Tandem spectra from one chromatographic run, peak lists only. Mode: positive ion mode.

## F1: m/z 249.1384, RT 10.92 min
m/z         norm. int.
-----------------------
83.0490     100
119.0852    12
105.0688    11
147.0797    10
91.0528     10
93.0720     8
85.0666     7
57.0687     7
131.0835    7
133.0653    6
121.0663    5
107.0876    5
149.0578    5
69.0682     5
84.0499     4
67.0525     4
81.0754     4
159.0820    4

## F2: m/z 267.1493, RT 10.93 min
m/z         norm. int.
-----------------------
83.0489     100
85.0644     23
121.0646    19
107.0851    17
79.0541     15
167.0703    14
125.0597    12
93.0704     11
119.0858    9
149.0596    8
107.0497    5
105.0692    5
91.0545     5
84.0527     5
121.0984    4
147.0806    4
81.0705     3
149.0891    2

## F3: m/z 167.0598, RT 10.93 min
m/z         norm. int.
-----------------------
79.0545     100
107.0848    74
91.0540     67
77.0383     55
93.0702     45
105.0721    22
107.0488    18
80.0593     11
81.0675     10
121.1016    9
67.0551     9
105.0444    9
65.0392     7
92.0566     6
119.0571    6
108.0885    6
83.0498     6
103.0553    6

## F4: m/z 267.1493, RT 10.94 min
m/z         norm. int.
-----------------------
83.0489     100
85.0641     21
121.0646    18
107.0855    17
79.0534     14
167.0706    13
93.0699     11
125.0597    9
119.0852    8
149.0610    8
91.0538     5
84.0520     5
107.0490    4
147.0805    4
121.0984    4
105.0694    4
81.0688     2
77.0376     2

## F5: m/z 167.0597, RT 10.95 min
m/z         norm. int.
-----------------------
107.0855    100
79.0541     97
91.0543     88
77.0401     43
93.0701     36
105.0691    29
107.0478    24
81.0687     12
83.0487     11
92.0580     10
119.0875    9
121.0625    9
121.1002    9
125.0573    6
108.0866    6
80.0579     5
65.0398     5
104.0607    5

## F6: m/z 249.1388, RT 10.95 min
m/z         norm. int.
-----------------------
83.0490     100
119.0850    20
105.0682    13
85.0621     13
147.0812    11
149.0567    11
121.0638    10
93.0710     6
91.0558     6
133.0636    6
171.1208    6
117.0666    6
79.0552     5
84.0513     5
95.0837     5
143.0895    5
83.0845     5
129.0664    5

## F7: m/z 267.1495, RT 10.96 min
m/z         norm. int.
-----------------------
83.0489     100
85.0643     21
121.0647    18
107.0851    17
79.0541     14
167.0706    11
93.0699     11
125.0594    10
119.0855    10
149.0595    8
91.0548     6
84.0516     5
107.0489    5
105.0695    4
147.0796    4
121.0967    4
165.0903    2
81.0696     2

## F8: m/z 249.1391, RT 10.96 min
m/z         norm. int.
-----------------------
83.0491     100
91.0539     19
85.0636     16
119.0866    13
84.0529     13
121.0628    11
149.0612    11
105.0708    9
147.0768    8
143.0876    7
93.0701     6
171.1135    5
107.0857    5
103.0521    5
133.1016    5
133.0687    5
81.0670     5
69.0827     4

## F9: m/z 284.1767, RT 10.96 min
m/z         norm. int.
-----------------------
167.0696    100
85.0643     59
121.0630    41
79.0545     35
149.0582    33
125.0594    31
147.0823    20
93.0684     18
83.0491     17
168.0672    16
119.0853    15
107.0490    15
169.0873    11
105.0681    9
77.0386     8
91.0570     7
165.0919    6
183.1035    6

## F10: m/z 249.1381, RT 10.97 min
m/z         norm. int.
-----------------------
83.0489     100
119.0844    26
85.0631     20
91.0540     15
105.0678    12
143.0813    11
107.0852    10
147.0790    9
117.0702    8
79.0522     8
121.0663    7
149.0612    6
161.0898    6
93.0695     5
171.1166    5
133.0648    5
81.0677     5
109.0609    5

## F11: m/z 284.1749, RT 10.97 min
m/z         norm. int.
-----------------------
167.0695    100
85.0649     66
121.0659    37
79.0538     35
149.0600    32
125.0581    16
147.0809    16
169.0868    13
168.0740    12
93.0698     12
165.0898    11
83.0490     11
119.0859    10
109.0995    8
183.0990    8
91.0542     7
107.0870    5
57.0693     5

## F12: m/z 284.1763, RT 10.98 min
m/z         norm. int.
-----------------------
167.0703    100
85.0639     56
121.0643    41
149.0582    35
125.0595    25
79.0537     22
93.0705     18
147.0822    17
119.0850    16
169.0840    13
83.0489     10
168.0741    9
165.0923    8
91.0554     8
107.0487    6
81.0698     6
121.1020    5
150.0602    5

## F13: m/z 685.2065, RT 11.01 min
m/z         norm. int.
-----------------------
177.0549    100
419.2095    19
167.0723    15
178.0538    13
419.7137    8
419.0877    7
286.1339    6
339.1671    5
121.0622    5
420.2157    4
339.1003    4
249.1434    4
249.1941    4

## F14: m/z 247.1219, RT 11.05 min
m/z         norm. int.
-----------------------
135.0802    100
83.0493     90
119.0865    39
163.0754    38
117.0693    34
91.0547     24
107.0849    15
79.0541     12
191.0721    11
149.0615    9
115.0557    8
145.0603    8
95.0120     7
164.0808    7
95.0816     6
145.0933    6
157.1068    6
105.0659    5

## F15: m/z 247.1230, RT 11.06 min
m/z         norm. int.
-----------------------
83.0496     100
135.0814    85
163.0733    74
117.0693    53
119.0844    49
91.0563     39
107.0868    20
145.0646    17
164.0751    14
79.0528     12
191.0685    11
65.0389     9
147.0810    8
136.0779    8
149.0602    7
85.0631     6
93.0679     6
149.1006    6

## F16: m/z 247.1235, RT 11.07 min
m/z         norm. int.
-----------------------
83.0487     100
135.0805    76
163.0744    38
117.0687    38
119.0876    29
91.0548     21
107.0866    17
191.0696    14
145.0644    11
79.0525     8
136.0845    7
118.0746    5
120.0857    5
105.0703    5
164.0806    4
95.0141     4
147.0803    4
115.0558    4

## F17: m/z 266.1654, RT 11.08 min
m/z         norm. int.
-----------------------
83.0491     100
85.0647     21
121.0651    15
167.0695    14
79.0534     14
107.0865    10
119.0855    10
93.0702     10
125.0589    8
149.0613    7
147.0783    7
107.0495    5
91.0555     5
84.0545     4
121.0996    3
77.0378     2
165.0887    2
127.0381    2

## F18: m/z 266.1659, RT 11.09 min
m/z         norm. int.
-----------------------
83.0493     100
85.0645     14
121.0652    12
79.0545     10
93.0698     9
125.0587    8
167.0705    8
149.0614    6
107.0871    6
119.0856    6
107.0477    5
84.0519     5
105.0689    3
91.0552     3
147.0808    3
121.1010    2
77.0393     2
127.0376    2

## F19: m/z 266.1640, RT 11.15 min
m/z         norm. int.
-----------------------
83.0485     100
85.0642     19
121.0624    11
79.0545     9
93.0701     8
167.0698    8
119.0863    7
149.0581    7
125.0592    6
107.0849    6
84.0527     5
127.0367    5
91.0537     5
107.0482    4
109.0999    4
147.0809    3
81.0692     3
67.0539     3

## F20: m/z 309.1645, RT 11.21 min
m/z         norm. int.
-----------------------
83.0498     100
85.0643     11
167.0680    11
249.1393    9
123.0469    8
147.0790    7
165.0867    7
175.0689    6
57.0711     6
125.0719    6
79.0808     6
231.1438    6

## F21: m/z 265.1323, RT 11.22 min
m/z         norm. int.
-----------------------
83.0488     100
85.0638     21
79.0539     16
167.0683    14
119.0856    10
125.0578    8
135.0783    8
121.0666    8
107.0853    8
107.0487    7
91.0542     7
93.0699     7
84.0504     6
81.0702     6
163.0793    5
149.0588    5
127.0385    4
105.0708    4

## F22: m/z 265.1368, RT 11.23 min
m/z         norm. int.
-----------------------
83.0491     100
79.0538     26
85.0656     23
167.0693    19
121.0640    13
93.0704     12
125.0620    12
107.0879    10
119.0855    9
149.0614    8
163.0704    8
91.0547     8
147.0814    8
105.0694    6
84.0547     5
107.0482    5
111.0405    5
77.0324     5

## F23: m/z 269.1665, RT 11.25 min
m/z         norm. int.
-----------------------
107.0855    100
83.0485     29
85.0634     29
79.0538     24
121.0986    22
105.0695    20
149.0947    19
121.0671    13
91.0539     11
93.0690     9
119.0851    8
167.1085    7
167.0699    6
123.0812    6
108.0939    5
84.0519     5
107.0485    5
81.0713     5

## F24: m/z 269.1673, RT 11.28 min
m/z         norm. int.
-----------------------
107.0863    100
83.0500     27
85.0650     24
149.0955    21
121.1026    20
93.0686     19
79.0533     16
108.0908    14
105.0719    7
94.0712     7
81.0701     7
84.0543     6
131.0915    6
91.0549     5
119.0872    5
125.0588    5
167.1129    5
121.0620    5

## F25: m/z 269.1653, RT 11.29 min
m/z         norm. int.
-----------------------
107.0863    100
149.0962    20
83.0485     16
85.0651     14
93.0694     14
105.0699    13
121.1042    12
79.0555     9
108.0925    7
121.0664    6
167.1066    6
131.0831    5
84.0535     5
119.0817    5
91.0555     4
81.0716     4
145.1084    4
125.0572    4

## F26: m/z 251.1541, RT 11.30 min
m/z         norm. int.
-----------------------
83.0491     100
145.1000    17
85.0640     12
105.0721    11
84.0515     11
143.0884    9
119.0825    6
107.0860    6
95.0839     6
157.1011    6
93.0693     5
135.0735    5
111.0430    5
109.0646    4
81.0705     4
79.0530     4
133.0984    4
185.1353    4

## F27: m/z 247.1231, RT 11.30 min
m/z         norm. int.
-----------------------
83.0490     100
145.1000    17
105.0697    14
81.0702     11
143.0831    8
107.0851    8
185.1334    6
111.0402    6
147.0762    6
119.0841    6
91.0581     4
131.0870    4
93.0711     4
173.1319    4
149.0558    3
95.0865     3
185.1730    3
135.0855    3

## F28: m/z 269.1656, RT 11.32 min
m/z         norm. int.
-----------------------
107.0856    100
105.0704    15
121.1017    13
93.0694     12
85.0635     12
167.1069    11
149.0966    9
91.0531     7
79.0543     7
108.0885    7
83.0488     7
131.0819    4
119.0843    3
122.1008    3
125.0955    2
106.0742    2
77.0416     2
205.1561    2

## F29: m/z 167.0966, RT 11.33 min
m/z         norm. int.
-----------------------
107.0851    100
91.0545     71
79.0537     49
105.0696    30
93.0700     23
92.0614     11
77.0378     10
121.1005    8
108.0900    6
106.0756    5
65.0386     4
67.0532     4
119.0596    4
83.0468     3
80.0577     3
95.0523     3
122.1065    3
69.0748     2

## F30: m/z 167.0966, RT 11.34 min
m/z         norm. int.
-----------------------
107.0858    100
91.0550     78
79.0541     55
105.0698    28
93.0701     18
121.1010    14
77.0380     11
108.0880    9
119.0579    7
65.0392     6
80.0575     5
92.0577     5
67.0517     3
81.0692     3
105.0420    3
109.0636    3
81.0353     2
95.0499     2

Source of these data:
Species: Eremophila pterocarpa
MS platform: micrOTOF-Q II
Phylogenetic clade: h10
Material: leaf extract
Setting: eremean
Study: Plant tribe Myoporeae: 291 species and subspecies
